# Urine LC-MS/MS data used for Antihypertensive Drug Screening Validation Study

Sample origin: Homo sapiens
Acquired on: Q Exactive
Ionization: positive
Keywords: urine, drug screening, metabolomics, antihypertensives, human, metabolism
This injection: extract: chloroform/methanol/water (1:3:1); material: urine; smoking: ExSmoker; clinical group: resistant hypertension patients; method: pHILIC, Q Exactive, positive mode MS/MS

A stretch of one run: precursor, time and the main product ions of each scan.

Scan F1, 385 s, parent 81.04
ProductMz: 53.9978; 54.0343
Intensity: 39.0; 100.0

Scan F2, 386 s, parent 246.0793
ProductMz: 58.0657; 65.0387; 66.0468; 82.0652; 85.0285; 94.0416; 95.0495; 95.0732; 108.0804; 110.0969; 138.0908; 139.0997; 141.0003; 183.1126; 246.0794
Intensity: 9.0; 4.6; 13.3; 3.6; 15.4; 100.0; 3.3; 4.3; 4.5; 22.1; 63.7; 18.3; 8.3; 3.6; 2.2

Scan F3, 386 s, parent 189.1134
ProductMz: 64.9274; 66.0341; 73.8978; 106.9050; 107.0604; 148.0869; 189.1129
Intensity: 6.0; 53.4; 4.7; 9.1; 100.0; 45.9; 74.3

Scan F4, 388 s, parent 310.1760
ProductMz: 56.0499; 83.0601; 84.0445; 91.0543; 101.0705; 129.0654; 130.0501; 136.0753; 147.0768; 219.1119; 247.1074; 248.0908; 265.1160
Intensity: 4.5; 6.5; 68.0; 46.0; 3.4; 15.1; 100.0; 14.2; 11.0; 2.0; 4.8; 6.9; 13.2

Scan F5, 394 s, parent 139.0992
ProductMz: 56.9651; 65.0387; 66.0468; 94.0416; 111.0553; 111.0920
Intensity: 3.0; 4.5; 17.8; 100.0; 3.4; 2.3

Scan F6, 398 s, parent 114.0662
ProductMz: 69.0699; 86.0597; 86.0710; 104.0812; 114.0657
Intensity: 1.8; 8.7; 11.5; 3.3; 100.0

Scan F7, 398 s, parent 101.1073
ProductMz: 55.0547; 56.0498; 57.0574; 58.0656; 59.0606; 60.0448; 72.0810; 84.0808; 101.1070
Intensity: 27.7; 4.7; 5.6; 16.6; 32.1; 2.7; 100.0; 5.2; 9.7

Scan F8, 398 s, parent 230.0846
ProductMz: 53.0389; 81.0337; 95.0486; 97.0104; 111.0444; 125.0056; 126.0138; 139.0207; 185.0265; 230.0839
Intensity: 2.1; 67.6; 5.4; 5.6; 19.3; 83.9; 5.3; 10.5; 100.0; 2.0

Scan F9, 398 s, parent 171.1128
ProductMz: 55.0543; 56.0498; 57.0574; 69.0699; 72.0446; 81.0447; 84.0445; 84.0810; 89.0710; 96.0685; 97.0757; 98.0961; 108.0805; 112.0758; 125.0707; 125.1077; 130.0502; 171.1133
Intensity: 10.3; 4.8; 10.9; 3.6; 38.4; 5.5; 42.4; 8.5; 16.8; 25.1; 13.3; 2.7; 4.6; 10.3; 37.9; 100.0; 22.2; 73.5

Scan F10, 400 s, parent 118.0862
ProductMz: 53.0389; 58.0656; 59.0732; 72.0445; 76.0760; 100.0753; 111.9824; 118.0860
Intensity: 2.2; 100.0; 16.6; 3.3; 38.2; 32.1; 2.5; 85.2

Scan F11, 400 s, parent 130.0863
ProductMz: 58.0655; 84.0444; 84.0812; 91.9417; 103.0546; 112.0760; 112.9850; 130.0866
Intensity: 14.7; 35.7; 48.7; 6.8; 7.7; 100.0; 6.8; 57.4

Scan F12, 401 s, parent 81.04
ProductMz: 53.9978; 54.0343
Intensity: 38.1; 100.0

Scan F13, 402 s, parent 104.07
ProductMz: 58.0655; 60.0810; 62.0601; 86.0597; 104.0702
Intensity: 75.2; 100.0; 55.3; 25.4; 18.4

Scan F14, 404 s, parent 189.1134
ProductMz: 55.9020; 64.9274; 66.0340; 106.9040; 107.0602; 111.8780; 120.1514; 148.0867; 165.0869; 189.1128
Intensity: 2.4; 3.5; 46.0; 4.8; 100.0; 3.0; 3.5; 55.4; 3.2; 87.9

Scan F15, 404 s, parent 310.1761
ProductMz: 56.0499; 65.0387; 83.0601; 84.0445; 91.0544; 101.0715; 102.0548; 129.0656; 130.0502; 136.0755; 147.0768; 247.1075; 248.0911; 265.1162
Intensity: 4.6; 2.3; 6.1; 66.4; 45.5; 3.3; 2.6; 13.9; 100.0; 10.7; 11.3; 4.6; 7.9; 13.9

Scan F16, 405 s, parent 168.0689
ProductMz: 50.0312; 53.0023; 58.0653; 59.0494; 67.0773; 86.0960; 89.0596; 95.0601; 114.0669; 122.0601; 123.0110; 141.0211; 145.9198; 150.0549; 151.0959; 168.0680
Intensity: 0.6; 3.3; 20.6; 5.5; 0.8; 1.8; 4.7; 1.7; 2.0; 1.5; 22.1; 3.9; 0.9; 1.7; 1.1; 100.0

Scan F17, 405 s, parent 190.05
ProductMz: 52.9778; 66.0340; 89.0388; 106.8652; 107.0604; 108.0634; 116.0494; 134.0596; 149.0230; 162.0551; 173.0729; 190.0487
Intensity: 2.4; 3.4; 17.4; 2.0; 2.3; 2.9; 21.7; 2.6; 3.2; 100.0; 2.4; 46.4

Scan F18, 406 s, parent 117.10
ProductMz: 72.0445; 74.0964; 92.0045; 100.0754; 117.1022
Intensity: 71.0; 100.0; 3.4; 63.5; 35.2

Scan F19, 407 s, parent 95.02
ProductMz: 53.9978; 54.0343; 67.0294; 68.0497
Intensity: 100.0; 69.6; 2.9; 3.2

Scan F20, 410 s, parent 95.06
ProductMz: 53.9977; 54.0342; 67.0294; 68.0496; 95.0600
Intensity: 100.0; 85.6; 2.7; 3.1; 29.9

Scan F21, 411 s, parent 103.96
ProductMz: 58.0655; 60.0810; 62.0601; 86.0604
Intensity: 85.3; 100.0; 90.9; 32.2

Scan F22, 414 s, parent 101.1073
ProductMz: 55.0547; 56.0498; 57.0578; 58.0655; 59.0606; 60.0447; 72.0810; 84.0808; 101.1068
Intensity: 28.3; 4.3; 4.2; 19.0; 30.7; 3.0; 100.0; 5.8; 7.4

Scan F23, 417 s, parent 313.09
ProductMz: 56.0498; 96.0442; 98.9839; 108.0442; 112.0218; 121.0102; 133.0524; 140.0162; 142.0320; 149.0053; 166.0322; 182.0269; 189.8798; 193.1324; 208.0442; 225.0696; 254.0481; 271.0732
Intensity: 5.0; 34.3; 11.1; 4.0; 10.2; 19.0; 10.5; 100.0; 3.6; 29.7; 63.5; 15.8; 4.3; 3.8; 78.6; 11.9; 3.8; 22.6

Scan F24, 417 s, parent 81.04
ProductMz: 53.9978; 54.0343
Intensity: 35.1; 100.0

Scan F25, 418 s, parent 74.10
ProductMz: 51.0691; 57.0451; 58.0655; 59.0730; 72.0253; 74.0964
Intensity: 0.9; 25.7; 5.8; 2.3; 1.1; 100.0

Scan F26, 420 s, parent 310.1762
ProductMz: 56.0500; 83.0602; 84.0446; 91.0545; 101.0706; 129.0655; 130.0503; 136.0756; 147.0770; 219.1123; 247.1081; 248.0907; 265.1161
Intensity: 4.7; 6.7; 65.7; 42.0; 3.3; 13.0; 100.0; 12.0; 12.0; 2.3; 5.5; 8.7; 14.4

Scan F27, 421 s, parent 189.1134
ProductMz: 64.9275; 66.0342; 106.9041; 107.0605; 123.9650; 148.0869; 189.1128
Intensity: 3.3; 41.7; 2.1; 100.0; 3.0; 35.8; 69.0

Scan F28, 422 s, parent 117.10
ProductMz: 59.0498; 72.0445; 74.0965; 100.0754; 117.1024
Intensity: 2.6; 55.0; 100.0; 68.2; 30.8

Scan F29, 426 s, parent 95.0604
ProductMz: 53.9978; 54.0343; 68.0497; 95.0601
Intensity: 100.0; 75.1; 2.2; 17.9

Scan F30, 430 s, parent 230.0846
ProductMz: 53.0390; 81.0337; 94.0415; 95.0498; 97.0104; 111.0442; 125.0055; 126.0138; 139.0205; 185.0263; 185.1028; 230.0838
Intensity: 5.5; 65.2; 2.8; 4.2; 3.6; 20.1; 83.1; 6.6; 11.7; 100.0; 2.5; 3.6

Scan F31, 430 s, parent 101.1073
ProductMz: 55.0547; 56.0497; 57.0578; 58.0655; 59.0606; 60.0447; 72.0810; 84.0809; 101.1069
Intensity: 31.6; 4.3; 5.7; 19.6; 34.8; 3.0; 100.0; 4.3; 8.7

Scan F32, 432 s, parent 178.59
ProductMz: 56.0499; 65.0387; 66.0462; 78.9858; 81.0336; 88.0212; 90.0369; 94.0415; 97.0648; 99.0914; 100.0213; 111.0553; 124.0854; 131.0632; 136.0754; 139.0983; 154.0504; 155.0527
Intensity: 33.5; 4.3; 14.8; 2.1; 3.4; 2.5; 2.6; 100.0; 3.5; 2.6; 2.3; 2.5; 2.3; 67.7; 2.4; 2.4; 2.9; 2.8

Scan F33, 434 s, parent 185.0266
ProductMz: 53.0389; 81.0336; 82.0413; 84.0444; 94.0415; 95.0486; 97.0104; 110.9898; 111.0441; 125.0055; 126.0136; 139.0204; 185.0266
Intensity: 9.5; 83.1; 2.9; 3.3; 2.0; 2.6; 7.3; 2.8; 41.7; 100.0; 10.9; 10.9; 39.4

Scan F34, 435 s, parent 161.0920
ProductMz: 56.0498; 72.0810; 84.0444; 116.0710; 144.0649
Intensity: 12.0; 5.9; 100.0; 7.1; 34.9

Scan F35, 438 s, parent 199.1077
ProductMz: 56.0499; 66.0341; 69.0701; 84.0446; 94.0417; 108.0678; 109.0766; 111.1163; 112.0759; 121.0761; 125.0706; 131.0634; 133.0758; 135.0917; 158.0268; 163.0872; 181.0965; 199.1073
Intensity: 14.8; 16.9; 28.3; 15.4; 20.4; 20.1; 16.6; 18.9; 26.9; 66.5; 20.6; 19.5; 30.2; 52.9; 30.5; 60.8; 46.7; 100.0

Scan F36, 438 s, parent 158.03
ProductMz: 56.0497; 68.0496; 70.0654; 70.9952; 72.0027; 80.0497; 84.0444; 85.0108; 94.0415; 98.0601; 112.0217; 112.0756; 113.0293; 131.0630; 140.0159; 140.0715; 158.0266
Intensity: 1.7; 1.6; 2.6; 5.2; 2.0; 1.3; 1.7; 3.6; 5.0; 2.9; 25.5; 3.6; 64.8; 2.5; 3.9; 2.2; 100.0

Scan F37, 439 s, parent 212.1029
ProductMz: 56.0498; 58.0655; 68.0496; 70.0654; 72.0811; 83.0607; 86.0603; 90.0911; 96.0685; 97.0756; 109.0762; 123.0106; 124.0866; 138.1031; 166.0972; 168.0702; 170.0924; 194.0944
Intensity: 6.7; 24.6; 5.6; 9.1; 18.4; 23.8; 7.2; 12.6; 8.8; 6.0; 21.3; 19.5; 100.0; 5.6; 38.6; 6.8; 19.0; 10.3

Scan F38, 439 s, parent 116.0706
ProductMz: 55.0181; 55.0545; 56.0498; 57.0337; 70.0651; 71.0494; 98.0602; 99.0437; 116.0711
Intensity: 44.5; 13.1; 4.9; 8.5; 35.2; 15.4; 46.1; 2.0; 100.0

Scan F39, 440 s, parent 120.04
ProductMz: 65.0388; 92.0497; 110.0597
Intensity: 68.9; 100.0; 3.9

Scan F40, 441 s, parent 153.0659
ProductMz: 53.0389; 65.0387; 67.0419; 70.0288; 78.0338; 80.0491; 84.0444; 92.0497; 96.0443; 108.0443; 110.0028; 110.0598; 122.0242; 125.0719; 126.0553; 135.0558; 136.0393; 153.0650
Intensity: 1.5; 1.2; 1.0; 0.9; 1.0; 3.2; 0.7; 2.1; 6.3; 4.9; 0.6; 14.9; 2.9; 0.8; 20.2; 2.8; 2.5; 100.0

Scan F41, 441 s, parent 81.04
ProductMz: 53.9978; 54.0343; 60.0394
Intensity: 35.7; 100.0; 2.0

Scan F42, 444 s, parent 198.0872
ProductMz: 56.0499; 65.0386; 69.0448; 80.0491; 83.0600; 95.0600; 97.0756; 110.0719; 111.0553; 121.0280; 122.0319; 123.0338; 124.0867; 126.0553; 152.0816; 180.0767; 198.0880
Intensity: 10.0; 2.8; 5.1; 4.0; 24.0; 3.5; 3.6; 4.5; 2.8; 6.8; 4.0; 8.1; 35.4; 2.5; 100.0; 3.0; 74.9

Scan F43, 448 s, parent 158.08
ProductMz: 70.9952; 72.0027; 80.0491; 84.0444; 85.0107; 98.0600; 112.0217; 112.0759; 113.0293; 117.0738; 140.0163; 158.0813
Intensity: 7.4; 2.4; 2.2; 2.9; 6.0; 4.6; 42.4; 4.4; 100.0; 2.5; 8.0; 5.7

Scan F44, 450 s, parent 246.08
ProductMz: 58.0656; 65.0387; 66.0463; 68.0496; 82.0652; 85.0286; 94.0416; 95.0495; 95.0731; 96.0568; 108.0804; 110.0959; 138.0909; 139.0998; 141.0002; 187.0965; 201.0209; 246.0793
Intensity: 8.6; 4.8; 12.4; 2.6; 3.7; 24.5; 100.0; 3.7; 4.2; 2.5; 3.6; 25.9; 61.4; 19.7; 8.3; 4.0; 2.8; 3.3

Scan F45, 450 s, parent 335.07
ProductMz: 53.0829; 75.0012; 119.0620; 152.0323; 204.0086; 206.0237; 247.0525; 248.0351; 293.0556; 335.0685
Intensity: 1.7; 2.2; 2.1; 19.3; 9.3; 25.2; 10.6; 13.5; 11.6; 100.0

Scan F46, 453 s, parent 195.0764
ProductMz: 65.0388; 92.0497; 120.0440
Intensity: 17.0; 32.5; 100.0

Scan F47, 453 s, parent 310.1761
ProductMz: 56.0498; 65.0387; 83.0607; 84.0444; 85.0285; 91.0542; 129.0663; 130.0499; 136.0751; 147.0762; 248.0902; 265.1202
Intensity: 6.2; 2.4; 7.7; 74.6; 16.2; 46.8; 11.0; 100.0; 11.9; 13.0; 7.7; 12.2

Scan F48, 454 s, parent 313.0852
ProductMz: 84.0445; 94.0648; 96.0443; 108.0441; 112.0218; 121.0104; 130.0502; 133.0524; 138.0370; 140.0162; 149.0056; 166.0323; 182.0267; 194.0261; 208.0415; 225.0694; 254.0476; 271.0735
Intensity: 3.9; 4.5; 34.8; 4.7; 9.1; 15.9; 4.7; 10.3; 4.2; 100.0; 20.8; 55.5; 16.9; 4.3; 65.9; 6.5; 4.2; 18.7

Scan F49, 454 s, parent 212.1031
ProductMz: 56.0499; 58.0656; 68.0496; 70.0650; 72.0806; 82.0652; 83.0600; 90.0912; 96.0681; 97.0763; 109.0763; 123.0108; 124.0866; 125.0705; 166.0970; 170.0923; 194.0931; 195.0761
Intensity: 6.5; 11.9; 5.9; 9.4; 9.1; 3.7; 22.1; 4.7; 6.9; 5.5; 19.5; 10.4; 100.0; 15.5; 26.4; 21.5; 10.8; 12.4

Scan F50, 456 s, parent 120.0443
ProductMz: 65.0388; 92.0497; 110.0597; 120.0440
Intensity: 66.6; 100.0; 2.0; 67.5

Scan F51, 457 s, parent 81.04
ProductMz: 53.9978; 54.0343
Intensity: 32.4; 100.0

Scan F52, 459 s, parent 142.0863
ProductMz: 56.0499; 68.0498; 70.0649; 96.0809; 114.0553; 142.0865
Intensity: 5.4; 85.8; 2.3; 65.8; 3.3; 100.0

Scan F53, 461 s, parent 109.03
ProductMz: 53.9405; 62.9901; 65.0060; 109.0322
Intensity: 2.7; 100.0; 46.7; 35.4

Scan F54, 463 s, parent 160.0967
ProductMz: 55.0547; 56.0498; 68.0497; 70.0650; 86.0596; 96.0809; 100.0755; 101.0597; 114.0910; 114.1269; 142.0864; 160.0966
Intensity: 7.3; 7.0; 26.7; 16.1; 7.7; 27.5; 76.8; 2.5; 9.4; 3.6; 100.0; 15.0

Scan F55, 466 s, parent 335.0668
ProductMz: 142.0869; 152.0323; 169.0607; 206.0247; 212.1031; 232.1535; 247.0524; 270.0902; 293.0558; 295.0742; 304.1281; 313.0840; 314.0898; 315.0840; 331.1425; 332.1453; 333.1404; 335.0691
Intensity: 4.8; 5.0; 4.4; 8.7; 9.8; 5.5; 4.1; 25.1; 4.3; 6.1; 8.0; 100.0; 14.9; 4.9; 90.1; 14.8; 5.0; 44.9

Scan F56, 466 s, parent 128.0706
ProductMz: 55.0547; 57.0452; 58.9953; 66.0462; 72.0445; 82.0654; 85.0397; 86.0597; 87.0141; 94.0417; 97.1174; 98.9466; 100.0395; 100.0755; 128.0713
Intensity: 3.0; 40.3; 18.8; 4.5; 47.5; 51.6; 5.0; 100.0; 4.0; 23.5; 2.5; 2.3; 34.8; 52.7; 76.3

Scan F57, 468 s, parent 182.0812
ProductMz: 80.0491; 91.0544; 108.0443; 109.0526; 117.0569; 118.0653; 119.0729; 120.0802; 122.0599; 136.0753; 146.0602; 164.0714; 182.0805
Intensity: 11.1; 7.5; 82.8; 35.0; 2.0; 41.7; 8.0; 14.3; 2.2; 1.9; 5.3; 80.1; 100.0

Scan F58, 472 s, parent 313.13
ProductMz: 94.0651; 96.0442; 108.0444; 112.0216; 121.0102; 133.0522; 138.0371; 140.0161; 149.0056; 162.0215; 166.0323; 182.0267; 194.0257; 208.0415; 225.0693; 254.0478; 271.0735; 295.0730
Intensity: 4.2; 33.5; 4.7; 7.7; 15.2; 9.7; 5.6; 100.0; 22.8; 4.3; 62.5; 15.1; 4.5; 75.0; 9.3; 4.5; 19.2; 4.3

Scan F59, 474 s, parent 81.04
ProductMz: 53.9977; 54.0343; 60.0898
Intensity: 36.0; 100.0; 2.0

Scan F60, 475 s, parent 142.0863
ProductMz: 55.0543; 56.0497; 68.0498; 82.0652; 96.0809; 100.0757; 114.0553; 142.0865
Intensity: 1.8; 5.2; 77.4; 2.1; 62.5; 6.4; 3.4; 100.0

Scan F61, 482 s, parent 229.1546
ProductMz: 58.0653; 59.0730; 60.0810; 68.0491; 70.0651; 96.0809; 98.0601; 114.0553; 114.0913; 124.0761; 142.0865; 229.1564
Intensity: 8.9; 1.9; 4.5; 2.0; 68.0; 7.7; 1.5; 4.5; 2.6; 2.7; 30.3; 100.0

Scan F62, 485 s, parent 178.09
ProductMz: 56.0497; 58.0655; 60.0447; 61.0109; 84.0451; 84.0809; 87.0263; 89.0053; 94.0415; 100.0763; 102.0547; 118.0323; 130.0867; 132.0836; 133.0319; 136.0964; 160.0967; 178.0903
Intensity: 8.5; 32.6; 11.2; 52.1; 5.5; 49.0; 34.0; 8.7; 22.9; 5.3; 24.6; 12.3; 11.1; 44.2; 100.0; 5.2; 29.6; 52.5

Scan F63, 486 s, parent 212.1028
ProductMz: 58.0654; 81.0447; 83.0607; 95.0599; 96.0682; 97.0756; 109.0762; 121.9664; 124.0865; 134.0593; 151.0620; 166.0970; 170.0921; 171.0752; 180.0877; 194.0926; 199.1065; 212.1036
Intensity: 6.3; 5.7; 21.1; 7.0; 13.2; 6.7; 28.2; 6.1; 100.0; 5.6; 29.9; 23.7; 18.3; 6.9; 9.3; 7.4; 5.9; 78.3

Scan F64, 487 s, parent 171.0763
ProductMz: 56.0497; 57.0577; 68.0497; 81.0448; 84.0809; 94.0415; 95.0601; 96.0684; 97.0757; 125.0705; 125.1076; 156.0647; 171.0772
Intensity: 3.4; 2.8; 4.9; 15.8; 2.7; 2.9; 26.0; 100.0; 33.3; 85.2; 29.9; 2.5; 92.9

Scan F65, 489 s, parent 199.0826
ProductMz: 55.0545; 57.0451; 69.0701; 70.0651; 83.0241; 84.0555; 99.0184; 110.0347; 111.0430; 111.1165; 112.0759; 115.0872; 139.0377; 155.0560; 156.0647; 158.0810; 171.0879; 199.0816
Intensity: 5.3; 3.3; 27.8; 30.1; 3.7; 11.2; 3.3; 12.7; 3.1; 21.9; 16.3; 3.9; 11.2; 3.9; 70.7; 3.7; 100.0; 5.3

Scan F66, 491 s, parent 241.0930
ProductMz: 55.0291; 57.0336; 58.0653; 67.0182; 70.0650; 71.0491; 84.0811; 97.0285; 110.0346; 125.1076; 127.0617; 128.0452; 128.1070; 132.0522; 136.0498; 171.1113; 196.0961
Intensity: 6.6; 6.2; 42.4; 21.0; 8.4; 3.7; 18.6; 4.9; 28.6; 5.8; 10.3; 100.0; 4.3; 7.2; 4.2; 5.7; 5.9

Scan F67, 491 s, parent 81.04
ProductMz: 53.9978; 54.0343
Intensity: 32.1; 100.0

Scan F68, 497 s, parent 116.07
ProductMz: 53.0389; 55.0180; 55.0546; 56.0497; 57.0336; 58.0651; 68.0496; 69.0334; 70.0650; 72.0444; 72.0810; 83.9130; 84.0809; 98.0602; 98.0960; 99.1045; 116.0710
Intensity: 1.8; 30.2; 5.1; 2.1; 1.4; 2.1; 10.1; 3.5; 41.0; 6.0; 2.0; 1.3; 7.0; 60.6; 6.1; 3.8; 100.0

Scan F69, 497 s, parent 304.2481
ProductMz: 53.0027; 55.0547; 69.0700; 83.0858; 84.0444; 85.0285; 111.1163; 130.0656; 199.1685
Intensity: 5.5; 11.0; 73.5; 2.6; 2.0; 3.1; 100.0; 2.2; 13.2

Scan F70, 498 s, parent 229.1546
ProductMz: 58.0656; 59.0730; 60.0811; 68.0496; 70.0651; 96.0810; 114.0553; 114.0911; 124.0762; 142.0865; 229.1532
Intensity: 8.8; 1.6; 5.8; 2.4; 63.9; 7.0; 3.3; 2.5; 2.1; 28.8; 100.0

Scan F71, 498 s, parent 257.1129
ProductMz: 53.0391; 69.0337; 80.0493; 81.0571; 82.0654; 85.0278; 96.0441; 107.0487; 108.0444; 109.0525; 125.0706; 126.0782; 131.0490; 149.0232; 195.0660; 212.0961; 240.0875; 257.1134
Intensity: 13.8; 6.0; 28.5; 3.8; 22.8; 3.9; 5.9; 6.8; 82.4; 5.6; 66.2; 3.9; 17.6; 7.6; 6.6; 7.2; 30.1; 100.0

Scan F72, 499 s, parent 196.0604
ProductMz: 65.0388; 93.0334; 98.9839; 100.0754; 121.0281; 169.1334; 196.0597
Intensity: 18.8; 3.1; 3.0; 19.8; 100.0; 13.3; 2.5

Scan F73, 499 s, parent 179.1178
ProductMz: 79.0537; 84.0802; 92.0496; 93.0572; 94.0415; 103.0545; 115.0543; 117.0571; 118.0652; 120.0801; 130.0656; 131.0731; 132.0810; 179.1179
Intensity: 2.3; 5.6; 2.1; 2.2; 2.0; 2.7; 11.4; 78.8; 2.8; 2.6; 98.7; 2.3; 100.0; 98.9

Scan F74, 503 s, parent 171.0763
ProductMz: 56.0497; 68.0496; 81.0447; 84.0809; 95.0601; 96.0684; 97.0758; 125.0706; 125.1074; 171.0773
Intensity: 3.9; 3.4; 16.3; 2.6; 29.7; 92.4; 33.6; 100.0; 15.2; 94.5
